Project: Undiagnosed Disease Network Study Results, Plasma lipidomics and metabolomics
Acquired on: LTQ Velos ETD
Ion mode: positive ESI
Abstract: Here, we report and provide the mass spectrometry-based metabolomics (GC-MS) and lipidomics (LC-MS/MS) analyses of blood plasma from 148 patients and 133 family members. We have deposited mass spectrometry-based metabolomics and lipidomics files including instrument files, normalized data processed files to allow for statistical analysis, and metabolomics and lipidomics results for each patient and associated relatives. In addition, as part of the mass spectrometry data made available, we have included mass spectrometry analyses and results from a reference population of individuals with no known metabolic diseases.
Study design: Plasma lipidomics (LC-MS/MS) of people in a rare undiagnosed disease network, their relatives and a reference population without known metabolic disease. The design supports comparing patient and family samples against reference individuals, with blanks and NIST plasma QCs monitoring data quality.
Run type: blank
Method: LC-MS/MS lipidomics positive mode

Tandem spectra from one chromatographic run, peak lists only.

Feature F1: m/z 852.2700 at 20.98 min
597.195:11 523.194:17 522.184:14 521.119:12 505.166:10 449.192:33 448.162:43 447.097:90 446.104:33 445.098:38 433.087:20 432.073:27 431.130:47 430.091:20 429.240:10 375.096:26 374.184:36 373.079:100 372.149:47 371.109:46 359.154:27 358.190:22 357.153:100 356.067:38 355.088:48 345.080:14 344.027:14 343.040:42 342.026:16 341.146:18 285.140:13 283.068:23 282.130:10 281.271:44 269.113:21 267.103:23

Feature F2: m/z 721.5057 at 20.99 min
712.917:15 705.657:12 704.575:46 703.641:100 702.638:24 691.765:14 688.333:15 685.637:26 684.580:12 674.440:11 667.677:14 664.292:12 663.429:73 661.425:84 643.536:19 639.569:11 636.462:52 627.412:12 623.815:20 615.714:25 605.132:27 594.596:13 593.283:12 584.448:28 578.850:15 470.714:24 451.533:10 442.387:11 441.425:20 424.343:13 384.265:12 373.094:12 315.050:15 304.249:17 303.105:17 255.276:43

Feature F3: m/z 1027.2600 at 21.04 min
1017.787:22 1011.132:6 1010.284:6 1009.562:21 1008.712:35 1007.918:21 991.374:8 989.715:20 983.897:8 971.048:4 969.776:100 967.384:16 964.976:8 964.184:9 946.231:4 942.353:33 936.811:11 934.562:9 913.362:6 910.983:5 908.120:13 906.093:24 891.625:8 870.287:5 865.799:9 834.475:10 831.554:7 804.975:29 745.629:15 710.478:3 573.282:12 535.130:23 457.180:4 335.144:6

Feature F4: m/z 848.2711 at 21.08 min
735.318:5 704.270:4 568.828:4 429.091:11 371.102:5 366.285:4 359.029:17 355.070:100 341.017:37 299.060:14 285.010:16 284.929:4 281.051:29 279.973:4 266.999:14 248.099:3 227.963:5 223.063:12 207.033:5 149.043:5 147.065:5

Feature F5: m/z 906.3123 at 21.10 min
817.986:2 815.024:46 814.030:5 813.237:2 577.027:10 576.316:3 519.148:3 503.023:23 445.029:14 429.003:20 371.082:10 355.004:100 354.377:3 341.035:9 298.933:3 284.825:2 280.972:18 266.947:9

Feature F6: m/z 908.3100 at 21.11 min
817.035:100 816.208:34 814.883:7 801.178:3 578.902:11 578.065:6 577.068:4 520.947:4 520.120:3 505.046:26 504.000:12 503.094:13 447.044:12 446.058:5 445.008:11 431.086:20 430.079:9 429.041:18 428.370:3 414.897:3 373.103:4 371.929:4 371.022:10 356.972:68 355.987:73 354.961:93 342.996:3 341.981:3 341.075:7 298.902:4 285.021:3 283.070:8 282.044:6 280.940:15 268.965:5 267.072:5

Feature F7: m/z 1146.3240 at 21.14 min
1112.177:100 1110.928:26 1095.866:2 1090.489:3 889.777:4 873.790:2 799.183:4 577.149:3 504.191:8 503.099:14 445.157:7 430.130:13 429.119:24 372.297:3 371.224:5 356.139:25 355.157:30 342.088:4 341.078:5 296.698:3 281.195:11 266.076:4 251.082:3

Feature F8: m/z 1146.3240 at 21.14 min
1127.804:3 1110.979:100 1109.865:25 1108.568:4 1095.234:3 1094.473:3 1088.318:4 1057.685:5 963.139:5 815.145:2 740.466:4 503.005:14 445.035:10 428.996:63 371.016:14 354.965:47 341.001:16 324.905:7 299.000:5 280.971:10 266.871:7

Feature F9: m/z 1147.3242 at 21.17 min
1114.112:100 653.118:3 578.985:3 578.079:3 503.149:3 446.181:2 445.205:3 430.150:12 429.228:17 427.957:2 417.043:5 373.210:5 371.951:5 369.120:3 356.046:13 355.123:10 343.078:4 341.043:4 330.109:7 326.995:7 285.943:3 283.350:8 281.872:3 281.166:12 268.964:5 267.109:10 249.095:7

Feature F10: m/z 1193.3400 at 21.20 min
1177.105:100 1175.326:65 1157.184:31 1148.704:12 1146.873:26 1142.389:27 1108.482:18 1088.241:19 1050.355:5 999.554:20 920.107:18 748.104:31 453.025:23 451.204:14

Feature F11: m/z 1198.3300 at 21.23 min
1190.831:15 1185.951:22 1183.017:35 1182.095:96 1180.866:26 1174.478:12 1141.135:20 1139.039:23 1134.093:18 1118.153:10 1117.454:15 1114.936:28 1114.168:18 1110.171:61 1109.043:100 1080.975:17 1074.041:18 1029.440:4 953.059:4 927.799:11 887.411:16 680.950:10 461.020:11 374.058:24

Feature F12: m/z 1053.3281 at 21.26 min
1048.607:20 1036.623:5 1035.338:44 1017.421:35 1015.121:8 1013.125:5 1011.674:10 993.644:34 968.293:10 965.092:100 931.471:4 891.041:10 876.956:16 831.282:14 824.368:11 796.927:5 769.445:4 742.692:4 705.439:7 620.642:2 609.121:10 590.582:5 534.998:4 474.993:4 298.802:3

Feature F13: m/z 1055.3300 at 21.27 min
1055.329:36 1037.790:11 1019.105:11 1015.225:65 997.653:21 995.566:8 970.698:18 966.931:100 965.935:23 965.018:22 950.850:14 921.845:7 892.974:49 832.965:14 823.362:5 759.055:16 755.655:19 684.148:12 519.306:4 503.911:11 489.049:8 437.377:10 430.229:10 359.042:13 355.065:14 280.332:17

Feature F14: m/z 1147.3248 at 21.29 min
1113.413:31 1112.764:100 1111.564:23 890.314:9 815.969:9 743.222:6 594.719:8 431.024:44 429.940:6 429.057:49 359.015:10 356.035:12 355.079:70 344.720:10 342.988:9 324.908:32 295.090:5 281.036:12

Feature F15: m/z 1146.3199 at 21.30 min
1111.218:69 1110.491:100 1109.147:8 1088.701:7 1061.586:17 666.617:5 504.195:22 503.043:60 445.181:11 429.079:92 414.975:6 401.183:16 371.007:22 369.093:16 358.911:8 355.059:50 281.098:25 266.940:10 265.064:8 250.719:11 248.863:6

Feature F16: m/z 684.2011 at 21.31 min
489.056:3 475.003:7 429.089:39 418.994:3 415.036:3 400.984:16 359.028:50 355.070:61 341.018:100 324.986:3 299.062:9 295.103:3 285.010:12 281.051:19 266.999:10 239.095:10 225.043:20 223.064:6 221.084:43 207.032:12 149.045:22 147.066:11

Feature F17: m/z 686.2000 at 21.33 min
477.001:9 431.086:49 430.089:20 429.088:24 402.982:21 401.984:8 400.984:9 361.026:51 360.029:30 359.028:50 357.067:64 356.070:35 355.069:57 343.015:100 342.018:54 341.017:100 299.061:12 287.007:9 286.010:7 285.010:15 283.048:13 282.051:10 281.051:23 268.995:8 266.999:13 239.095:13 227.040:9 226.043:8 225.043:32 223.080:20 222.085:19 221.084:65 207.032:19 151.042:7 149.045:40 147.065:23

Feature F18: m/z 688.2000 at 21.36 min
447.041:2 433.063:90 432.076:64 431.066:100 430.103:26 429.038:17 360.876:3 359.059:12 358.094:10 357.080:21 356.056:6 355.068:8 344.988:9 344.029:8 343.022:16 342.104:5 341.076:7 223.105:2 222.172:2 221.156:2

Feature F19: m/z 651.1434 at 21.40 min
633.390:14 632.389:28 616.410:13 615.677:5 614.464:9 593.438:16 592.800:8 588.749:5 566.833:12 566.049:8 563.076:22 562.332:3 556.826:6 535.316:9 533.259:5 507.524:7 503.048:7 491.467:5 489.030:100 477.347:3 474.939:5 429.074:27 428.344:18 424.429:7 422.376:3 401.009:12 354.994:99 313.112:12 300.256:5 299.010:11 295.050:11 281.027:22 267.057:20 234.126:7 221.125:73 207.028:5

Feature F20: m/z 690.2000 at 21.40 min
449.066:2 434.986:44 433.987:37 432.999:100 432.019:47 431.004:36 430.019:7 429.159:2 360.969:4 360.030:5 358.970:16 357.942:12 356.996:12 356.002:3 346.997:2 345.921:5 344.918:14 343.952:8 342.940:12 341.978:4 341.014:2 223.115:3

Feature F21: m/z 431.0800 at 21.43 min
431.085:10 361.026:50 360.029:8 359.028:9 343.015:100 342.018:17 341.018:19 326.984:6 227.040:2 225.042:2 207.033:2 151.041:9 150.044:2 149.062:4 149.045:22 148.064:2 147.066:11

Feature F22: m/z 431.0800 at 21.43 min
361.030:11 360.291:2 359.084:2 344.118:3 343.042:100 342.103:17 341.074:15

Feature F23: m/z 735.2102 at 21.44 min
725.796:33 724.650:8 719.796:8 718.512:47 717.513:100 716.675:51 707.708:28 699.277:30 694.111:18 693.373:16 691.614:14 688.271:8 677.044:31 675.543:31 674.668:31 661.402:10 651.481:9 650.190:20 646.402:17 643.287:6 625.707:6 623.219:6 618.796:8 608.382:17 600.076:18 599.036:5 593.403:6 592.295:5 548.385:6 496.308:6 325.340:10 308.240:6 298.026:16 283.298:6 282.025:7 184.014:10

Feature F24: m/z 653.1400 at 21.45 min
643.043:23 637.492:14 636.516:72 635.705:70 634.839:71 623.581:33 612.361:19 609.666:10 608.433:18 593.738:16 582.447:16 576.490:24 565.095:19 563.181:28 510.007:13 491.092:100 490.170:25 488.958:12 441.410:20 431.096:28 429.167:26 417.054:19 402.048:19 355.272:34 353.439:17 343.340:6 299.116:15 295.914:25 221.023:69

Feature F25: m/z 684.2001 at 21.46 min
489.056:2 475.003:7 429.088:38 418.994:3 415.036:3 400.984:14 359.028:49 355.069:61 341.017:100 324.986:2 299.061:9 295.103:3 285.009:11 281.051:18 266.999:10 239.095:9 225.043:20 223.064:6 221.084:40 207.032:11 149.045:20 147.066:11

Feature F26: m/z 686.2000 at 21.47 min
477.001:8 431.086:48 430.088:17 429.089:23 402.983:17 401.984:8 400.985:7 361.026:53 360.028:26 359.028:48 357.067:62 356.070:31 355.069:53 343.015:100 342.018:50 341.017:93 301.058:6 299.061:9 287.006:9 285.009:15 283.048:13 282.051:10 281.051:24 267.999:7 266.999:13 239.096:12 227.040:9 226.043:8 225.043:25 223.079:19 222.085:16 221.084:68 207.032:14 151.042:7 149.045:40 147.065:24

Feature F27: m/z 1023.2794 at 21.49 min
1006.967:12 1005.554:91 1004.596:22 994.752:45 987.700:81 986.917:46 985.389:27 979.499:57 965.299:24 963.217:100 950.216:43 938.291:10 935.119:74 932.752:18 919.138:95 907.466:31 905.237:28 893.310:27 891.515:17 889.646:32 887.265:48 877.807:94 860.816:9 854.128:13 850.627:14 834.621:9 831.023:72 756.976:14 742.824:35 687.695:24 605.070:18 536.126:24 534.897:21 489.100:19 447.138:10 401.033:16

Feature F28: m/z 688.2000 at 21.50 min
433.085:23 432.088:17 431.087:29 404.980:9 402.984:13 363.024:20 362.027:15 361.026:49 360.031:17 359.061:24 358.069:25 357.067:57 356.070:18 355.070:16 345.013:40 344.016:37 343.015:100 342.018:36 341.017:32 301.059:7 287.008:9 283.048:16 282.051:8 281.050:9 268.997:8 239.095:8 227.039:16 225.044:20 223.081:31 222.085:18 221.084:35 209.029:9 207.032:10 151.041:13 149.045:30 147.066:16

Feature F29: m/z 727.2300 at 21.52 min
709.664:78 701.675:12 700.901:24 699.060:25 691.349:77 682.835:14 673.670:11 669.599:28 657.723:13 653.437:18 646.322:41 643.065:29 640.022:14 639.145:51 628.710:41 612.042:17 606.524:30 590.691:18 589.545:36 582.501:32 567.478:24 565.048:19 562.673:27 559.758:12 551.097:22 545.291:29 533.345:15 505.269:26 489.083:48 430.160:12 356.023:18 350.352:100 341.356:28 297.169:20 228.174:8 221.220:6

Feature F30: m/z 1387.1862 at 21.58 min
1370.080:3 1354.765:4 1352.880:56 1337.984:3 1336.821:100 1329.141:2 1322.768:20 1280.976:12 1280.284:5 1264.992:19 1264.265:6 1262.943:76 1262.135:15 1248.855:77 1248.023:15 1247.033:3 1234.900:19 1234.270:9 1190.924:6 1174.953:12 1160.810:25 1159.845:4 1146.855:5 1086.882:3 1085.760:3 1072.748:3 952.861:2

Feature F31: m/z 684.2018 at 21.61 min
489.057:2 475.004:7 429.089:37 418.995:3 415.035:3 400.984:16 359.028:49 355.070:59 341.018:100 324.987:2 299.061:8 295.102:2 285.009:12 281.051:18 266.999:10 239.095:10 225.043:20 223.064:6 221.084:42 207.032:12 149.045:20 147.066:11

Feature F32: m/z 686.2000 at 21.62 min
477.001:8 431.086:48 430.089:20 429.089:22 402.982:23 401.983:8 400.983:9 361.026:49 360.029:21 359.028:40 357.067:55 356.070:26 355.070:52 343.016:100 342.018:48 341.018:92 301.059:6 299.062:9 287.006:8 285.010:15 283.049:12 282.052:11 281.051:22 268.997:9 266.999:14 239.095:12 227.039:10 226.044:7 225.043:27 223.080:22 222.085:13 221.084:65 207.032:19 151.042:9 149.045:38 147.066:22

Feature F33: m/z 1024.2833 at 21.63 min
1016.499:44 1007.810:79 989.550:15 987.719:37 975.126:31 967.471:25 962.208:18 955.786:46 944.546:40 940.084:15 938.002:51 936.628:100 921.326:69 884.737:70 869.783:15 863.633:23 848.728:46 842.726:18 660.271:24 534.897:14 461.860:10

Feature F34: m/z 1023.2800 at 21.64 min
1016.415:14 1013.817:13 1005.246:80 995.067:25 988.395:49 986.872:46 965.400:71 963.467:54 942.299:41 938.500:58 937.459:59 935.236:13 919.091:24 907.622:13 906.823:54 905.604:65 892.223:14 887.179:100 877.743:16 831.081:42 777.703:16 756.980:61 735.365:19 716.708:15 695.836:21 693.489:45 621.359:28 429.129:17 407.358:40 310.302:24

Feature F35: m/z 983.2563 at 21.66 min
966.079:8 595.243:10 521.093:23 520.063:16 505.030:19 504.032:12 502.939:13 447.004:62 446.017:69 445.028:72 431.061:31 430.015:25 428.997:55 428.338:8 372.998:51 372.085:61 370.996:71 358.920:10 357.045:52 355.969:44 355.054:100 342.889:31 341.991:31 340.991:40 324.956:21 298.970:14 297.134:13 284.975:7 282.967:22 282.017:17 280.980:69 268.957:28 267.972:13 266.951:36 250.923:14 249.960:8

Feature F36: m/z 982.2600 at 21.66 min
429.088:24 415.034:6 371.101:14 359.029:17 355.070:100 341.017:28 299.062:14 297.083:5 285.009:11 281.051:34 267.000:10 225.043:3 223.064:14 221.082:3 149.045:5

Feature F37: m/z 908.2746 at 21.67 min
731.932:4 429.089:9 415.036:4 371.103:4 359.028:20 355.069:100 341.017:45 326.963:2 299.061:17 285.009:26 281.051:35 266.999:20 225.043:8 223.063:13 221.084:4 207.032:4 149.045:11 147.066:6

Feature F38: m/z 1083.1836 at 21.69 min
1068.071:100 1067.166:18 1065.442:18 1047.352:5 1042.730:7 1039.862:4 1026.631:3 1025.217:3 1024.429:3 1023.812:4 1007.214:3 998.976:9 996.598:31 994.343:7 981.223:4 980.080:40 979.283:19 967.484:4 939.296:4 916.585:4 906.218:15 892.007:25 847.546:2 828.357:5 803.725:4 801.892:6 684.104:3 665.042:8 600.438:2 339.172:2 281.041:3

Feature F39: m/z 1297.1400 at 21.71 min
1264.962:11 1263.910:3 1262.925:100 1248.958:23 1248.188:3 1174.903:18 1173.996:2 1160.938:4

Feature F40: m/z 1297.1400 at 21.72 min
1264.000:12 1262.816:4 1261.927:100 1247.903:28 1173.905:22 1159.954:3
